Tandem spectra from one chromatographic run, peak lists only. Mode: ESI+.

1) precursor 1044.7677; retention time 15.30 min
strong (>30%): 654.662
medium (5-30%): 622.657 750.695 786.701 912.757 1008.809 1012.903 1026.820
weak (<5%): 655.356 718.689 732.652 768.675 928.813 940.775 946.718 954.801

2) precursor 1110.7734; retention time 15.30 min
strong (>30%): 661.431 1092.865
medium (5-30%): 628.492 643.420 1052.974
weak (<5%): 625.534 627.343 629.573 675.462 750.692 945.848 1052.166 1074.876 1093.842

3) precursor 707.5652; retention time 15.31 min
strong (>30%): 435.393 463.388
medium (5-30%): 132.101 199.180 227.175 245.185 350.304 368.315 538.517
weak (<5%): 95.085 109.101 121.101 150.077 155.117 200.164 277.215 407.399 480.415 481.398 548.477 563.513 689.596

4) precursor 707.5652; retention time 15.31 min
strong (>30%): 594.485
medium (5-30%): 245.148 358.243 463.429 538.621 576.559 688.672 689.615
weak (<5%): 227.134 481.432 566.451 636.553 639.418 671.657 679.562

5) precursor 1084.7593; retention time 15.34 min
strong (>30%): 643.345 661.422 675.486 1066.860
medium (5-30%): 657.523
weak (<5%): 544.397 606.451 639.431 647.397 786.591 804.423 919.637 1040.881 1048.801 1052.827

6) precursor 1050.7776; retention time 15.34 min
strong (>30%): 627.402
medium (5-30%): 609.506 1032.790
weak (<5%): 496.480 919.778 937.716 1033.812

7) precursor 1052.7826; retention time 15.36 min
strong (>30%): 132.101
medium (5-30%): 133.105

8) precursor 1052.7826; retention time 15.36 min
strong (>30%): 627.453 628.428 629.487 1034.849
medium (5-30%): 609.449 610.473 611.486 1016.766 1035.852
weak (<5%): 560.382 648.754 706.695 724.596 774.408 838.852 921.865 939.929 950.744 984.000 984.894 993.107 1020.832

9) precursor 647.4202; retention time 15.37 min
strong (>30%): 479.298 535.401 591.437 629.596
medium (5-30%): 379.355 423.355 605.631 611.594 628.765
weak (<5%): 177.131 480.310 506.529 534.789 536.387 579.452 619.698 630.593

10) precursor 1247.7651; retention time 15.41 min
strong (>30%): 846.483 952.701 1099.705 1229.859
medium (5-30%): 556.352 692.472 733.408 839.536 861.469 951.418 1071.295 1099.025
weak (<5%): 551.531 698.662 969.605 1086.999 1160.986 1161.881 1189.863 1204.064 1212.021 1215.882

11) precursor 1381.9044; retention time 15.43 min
strong (>30%): 1364.117
medium (5-30%): 405.244 680.661 851.937 862.827 959.930 998.841 1000.928 1019.694 1095.697 1098.298 1120.687 1220.046 1297.576 1305.671 1336.097 1338.953 1346.011 1349.368 1350.046 1351.137 1363.262

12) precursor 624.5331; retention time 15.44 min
strong (>30%): 132.043 606.507
medium (5-30%): 588.680 592.486 607.494
weak (<5%): 322.385 382.341 386.353 412.397 565.375 566.462 594.520 596.666

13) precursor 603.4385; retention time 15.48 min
strong (>30%): 535.364 585.488
medium (5-30%): 409.238 411.193 467.308 479.333 584.738
weak (<5%): 353.305 517.394 533.401 547.371 567.534

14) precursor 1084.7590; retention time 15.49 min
strong (>30%): 643.418 661.419
medium (5-30%): 1066.775
weak (<5%): 592.336 625.468 662.432 675.494 679.395 919.774

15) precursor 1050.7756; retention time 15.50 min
strong (>30%): 627.398
medium (5-30%): 609.432 626.435 1032.757 1033.603
weak (<5%): 558.443 591.441 610.500 919.771 937.696 1014.928

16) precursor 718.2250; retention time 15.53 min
strong (>30%): 431.093 447.127 669.068 683.142 699.620 700.610
medium (5-30%): 355.004 356.083 357.074 371.107 372.075 373.067 429.091 430.117 445.060 446.182 521.248 652.921 681.679
weak (<5%): 297.005 562.588 667.354

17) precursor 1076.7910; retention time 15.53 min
strong (>30%): 627.412
medium (5-30%): 609.413 1058.812 1076.804
weak (<5%): 591.524 654.604 927.427 945.066 1040.790 1044.528 1057.760 1059.894

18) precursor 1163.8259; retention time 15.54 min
strong (>30%): 1145.786
medium (5-30%): 1073.822 1094.368 1095.600 1096.709 1102.011 1109.958 1117.939 1127.808 1131.845
weak (<5%): 476.574 542.501 563.542 572.477 851.794 865.365 1079.096 1103.810 1105.685 1128.674 1134.919 1146.485

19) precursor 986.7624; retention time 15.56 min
strong (>30%): 968.382 969.016

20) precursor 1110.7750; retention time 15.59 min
strong (>30%): 643.406 661.399
medium (5-30%): 592.377 675.535 1092.844
weak (<5%): 625.330 657.511 679.407 945.831 1052.831

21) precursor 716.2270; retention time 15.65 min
strong (>30%): 184.073 237.079 341.017 355.069
medium (5-30%): 149.045 223.063 266.998 281.050 285.009 299.061 359.028 429.088
weak (<5%): 109.100 132.102 147.065 207.032 221.084 225.043 282.279 371.100 679.612 697.615

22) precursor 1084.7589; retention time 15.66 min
strong (>30%): 643.412 661.440
medium (5-30%): 592.452 625.375 647.462 1066.871
weak (<5%): 629.487 675.537 679.510 919.794

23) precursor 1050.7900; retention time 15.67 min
strong (>30%): 627.482 641.592 1032.806
medium (5-30%): 591.633 609.456 623.587 914.836 920.045 1007.136 1015.104 1018.689 1033.774
weak (<5%): 572.510 628.280 645.442 658.585 673.695 806.601 982.662 991.163 996.820 1042.433

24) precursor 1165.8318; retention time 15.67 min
strong (>30%): 1147.902
medium (5-30%): 887.490 1107.857 1129.993 1134.145
weak (<5%): 581.542 714.510 715.562 760.625 780.980 855.786 888.605 928.523 955.997 986.100 1007.826 1089.826 1092.268 1097.808 1111.972 1130.829 1148.970

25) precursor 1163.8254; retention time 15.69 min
strong (>30%): 1131.847 1145.929
medium (5-30%): 691.497 720.804 762.819 822.948 832.788 936.900 951.860 974.972 987.768 1027.765 1033.786 1061.711 1088.379 1095.717 1099.438 1103.800 1106.123 1127.778 1136.038 1147.013

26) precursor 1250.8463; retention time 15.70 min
strong (>30%): 1232.983
medium (5-30%): 515.330 661.532 827.542 837.562 841.615 955.713 1044.632 1089.968 1136.866 1163.024 1164.005 1165.086 1192.454 1215.040 1219.360 1233.949
weak (<5%): 873.928 1168.932 1176.935 1178.443 1179.862

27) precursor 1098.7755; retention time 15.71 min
strong (>30%): 661.422 689.509 1080.821
medium (5-30%): 643.487 671.465
weak (<5%): 309.276 648.824 675.496 703.639 752.824 804.478 915.810 933.806 967.890 985.769 1030.801 1055.006 1062.869 1066.859 1081.847

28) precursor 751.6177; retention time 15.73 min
strong (>30%): 647.620 665.636 709.654 733.575
medium (5-30%): 605.655 629.615
weak (<5%): 633.630 648.375 691.696

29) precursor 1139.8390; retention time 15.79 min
strong (>30%): 1121.889
medium (5-30%): 625.558 643.434 644.405 661.449 662.462 810.813 828.519 853.734 854.821 861.046 861.787 899.824 979.835 994.894 1071.729 1078.879 1095.869 1097.353 1103.844 1107.789 1122.777

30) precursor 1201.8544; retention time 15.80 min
strong (>30%): 1183.960
medium (5-30%): 661.570 749.308 852.732 903.465 923.623 941.715 951.723 998.890 1056.872 1088.890 1089.699 1101.891 1117.897 1125.864 1133.721 1139.700 1143.878 1165.899 1169.345 1170.056 1185.105

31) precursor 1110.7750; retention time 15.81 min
strong (>30%): 643.460 661.374 1092.820
medium (5-30%): 592.422 675.453 1052.777
weak (<5%): 625.338 657.517 662.047 679.382 927.700 945.770 1074.987 1078.749

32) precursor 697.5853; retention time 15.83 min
strong (>30%): 648.586 679.636
medium (5-30%): 250.130 498.432 566.509 630.582 661.615 678.756 680.528
weak (<5%): 252.221 271.189 292.170 330.236 344.350 346.352 386.353 430.338 496.424 538.564 552.579 592.482 639.782

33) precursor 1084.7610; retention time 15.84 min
strong (>30%): 643.405 661.372
medium (5-30%): 615.331 633.345 1066.743
weak (<5%): 592.386 625.498 629.409 647.352 919.631 1048.922

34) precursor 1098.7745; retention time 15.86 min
strong (>30%): 661.495 675.414 689.397 766.758 1080.887
medium (5-30%): 615.724 634.580 635.525 643.440 657.388 671.608 707.211 752.596 802.795 898.815 1030.820 1062.918 1066.947 1081.992
weak (<5%): 951.946 1038.775 1048.865

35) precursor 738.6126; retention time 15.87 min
strong (>30%): 720.632
medium (5-30%): 719.701 721.551
weak (<5%): 679.643 680.589 702.654 703.642

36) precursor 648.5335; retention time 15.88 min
strong (>30%): 630.542
medium (5-30%): 250.151 296.210 421.374 507.465 524.502 538.444 552.462 592.490 606.547 631.486
weak (<5%): 252.246 339.298 430.347 444.345 456.315 458.463 470.369 496.359 498.419 510.506 566.511

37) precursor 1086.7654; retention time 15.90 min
strong (>30%): 644.414 645.420 661.435 662.419 663.425 1068.848
medium (5-30%): 626.459 643.420 921.836
weak (<5%): 592.525 593.451 594.400 680.595 902.906 903.890 920.974

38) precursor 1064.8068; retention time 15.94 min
strong (>30%): 627.489 1046.818
medium (5-30%): 609.463 641.576 917.786 926.660 928.779 933.893 1006.762 1029.015 1030.005 1032.943 1047.784
weak (<5%): 278.237 698.445 739.236 759.156 916.148 952.883 976.702 1010.790 1020.837

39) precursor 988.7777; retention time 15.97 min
strong (>30%): 988.778
weak (<5%): 111.044 115.075 143.070

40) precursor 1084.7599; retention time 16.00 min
strong (>30%): 643.440 661.416
medium (5-30%): 1066.775
weak (<5%): 592.449 625.516 901.725 919.854

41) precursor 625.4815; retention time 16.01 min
strong (>30%): 607.449
medium (5-30%): 301.136 319.172 381.278 395.307 512.290 589.505 597.426 608.206
weak (<5%): 289.235 307.243 377.288 379.285 427.383 443.259 484.299 499.424 555.388 565.455 569.508 571.619 583.511

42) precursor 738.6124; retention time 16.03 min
strong (>30%): 720.607
medium (5-30%): 680.675 702.593 703.522 719.680 721.565
weak (<5%): 165.115 412.445 500.483 549.428 566.607 576.579 597.775 646.899 670.448 675.627 678.521 692.725 693.593 701.695 706.802 710.459

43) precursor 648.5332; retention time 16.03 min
strong (>30%): 630.539
medium (5-30%): 250.113 252.103 296.135 377.211 430.283 444.358 456.313 470.362 478.331 484.359 498.487 507.466 524.402 538.483 552.452 592.416 606.535
weak (<5%): 339.308 421.390 536.379 612.640

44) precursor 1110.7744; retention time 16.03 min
strong (>30%): 1110.759
medium (5-30%): 210.992 409.653 450.394 512.290 519.411 586.494 604.502 643.380
weak (<5%): 90.882 138.182 143.132 282.905 360.408 383.827 420.925 429.235

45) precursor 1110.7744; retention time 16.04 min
strong (>30%): 643.420 661.406
medium (5-30%): 592.381 1092.815
weak (<5%): 625.412 675.439 945.767

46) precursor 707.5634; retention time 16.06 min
strong (>30%): 449.409 477.404 591.545 605.561 665.582
medium (5-30%): 132.102 184.073 185.165 199.180 213.159 227.175 231.170 364.320 376.393 382.330 422.399 435.430 436.414 439.425
weak (<5%): 164.093 186.149 421.415

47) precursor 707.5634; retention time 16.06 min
strong (>30%): 594.487 608.518 689.613
medium (5-30%): 231.109 344.220 477.444 576.528 590.567 633.580 647.578 665.638 679.614 688.660
weak (<5%): 213.189 495.426 595.346 607.374 615.531 629.590 639.441 671.632

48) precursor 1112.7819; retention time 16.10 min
strong (>30%): 644.430 645.420 661.434 662.446 663.389 1094.761
medium (5-30%): 593.477 643.442 1112.785
weak (<5%): 512.924 594.466 625.494 626.355 627.419 928.553 929.800 947.737 1076.680 1095.690

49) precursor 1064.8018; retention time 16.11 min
strong (>30%): 627.418 641.506 1046.718 1047.772
medium (5-30%): 535.489 609.512 623.570 640.517 642.715 786.775 804.634 926.694 928.759 933.833 976.758 978.905 994.845 1006.840 1020.885 1028.958 1033.027
weak (<5%): 614.565

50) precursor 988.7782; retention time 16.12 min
strong (>30%): 988.776
weak (<5%): 111.044 143.070

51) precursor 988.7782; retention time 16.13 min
strong (>30%): 970.948

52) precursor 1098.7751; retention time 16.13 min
strong (>30%): 1098.771
medium (5-30%): 670.599 702.618 734.645 766.676 985.680
weak (<5%): 181.793 198.208 268.105 306.368 380.822 507.408 657.642 690.607 744.141 787.090 842.016 945.982

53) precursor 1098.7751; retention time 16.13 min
strong (>30%): 643.404 661.405 675.416 1080.790
medium (5-30%): 592.349 657.420 766.710 898.739 933.799
weak (<5%): 606.429 625.417 679.444 734.771 862.861 884.784 1066.766

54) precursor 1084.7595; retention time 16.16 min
strong (>30%): 643.378 647.396 661.368
medium (5-30%): 629.496 1066.780
weak (<5%): 578.329 592.400 625.452 662.134 679.443 901.713 919.640

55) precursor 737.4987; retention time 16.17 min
strong (>30%): 718.656 719.613
medium (5-30%): 227.247 255.267 596.557 623.587 679.663 691.639 701.681 720.601
weak (<5%): 380.412 411.468 595.440 622.614 635.486 645.626 647.565 669.404 677.719 692.646 700.633 705.692

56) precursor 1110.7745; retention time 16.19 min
strong (>30%): 643.450 661.444
medium (5-30%): 592.465 625.515 647.382 1052.877 1092.850
weak (<5%): 629.406 679.519 945.672 1051.948

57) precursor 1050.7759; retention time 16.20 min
strong (>30%): 609.404 627.400
medium (5-30%): 558.392 919.710 1032.792
weak (<5%): 591.411 645.430 901.699 937.735

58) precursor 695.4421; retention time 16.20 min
strong (>30%): 639.385 647.445 677.603
medium (5-30%): 367.335 583.346 676.659
weak (<5%): 603.621 621.468 640.053 659.626

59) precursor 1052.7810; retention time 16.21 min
strong (>30%): 201.123 296.196 314.206 398.247 493.397 494.402 495.403 579.491 580.494 592.391 607.486 609.394 610.399 611.401
medium (5-30%): 173.128 397.387 425.379 479.297 497.315 593.391 608.486 629.413

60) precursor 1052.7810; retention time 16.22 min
strong (>30%): 610.455 611.501 627.498 628.456 629.447 1034.836
medium (5-30%): 559.503 609.429 921.862
weak (<5%): 558.483 560.512 592.526 630.218 646.496 739.662 903.712 1016.814

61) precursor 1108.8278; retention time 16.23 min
strong (>30%): 1050.760
medium (5-30%): 627.436
weak (<5%): 609.401 1051.577

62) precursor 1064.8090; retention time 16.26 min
strong (>30%): 1046.915 1047.683
medium (5-30%): 278.089 456.344 597.771 634.666 635.298 641.561 671.465 722.586 892.920 897.113 926.715 928.728 960.952 966.102 1001.623 1006.851 1009.947 1027.188 1028.921 1032.886

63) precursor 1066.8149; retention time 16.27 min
strong (>30%): 1048.922
medium (5-30%): 628.429 720.575 788.356 1008.890 1030.880 1034.746 1048.277 1049.915
weak (<5%): 641.429 643.602 742.388 786.460 852.794 967.688 978.685 984.933 998.759 1013.103 1022.237 1051.061 1057.974

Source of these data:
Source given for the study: soil microbial community
MS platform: LTQ Orbitrap Velos Pro
Method: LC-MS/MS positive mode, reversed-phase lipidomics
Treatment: dry soil, no rewetting
Material: arid grassland soil
Time: 0 min after wet-up
Project: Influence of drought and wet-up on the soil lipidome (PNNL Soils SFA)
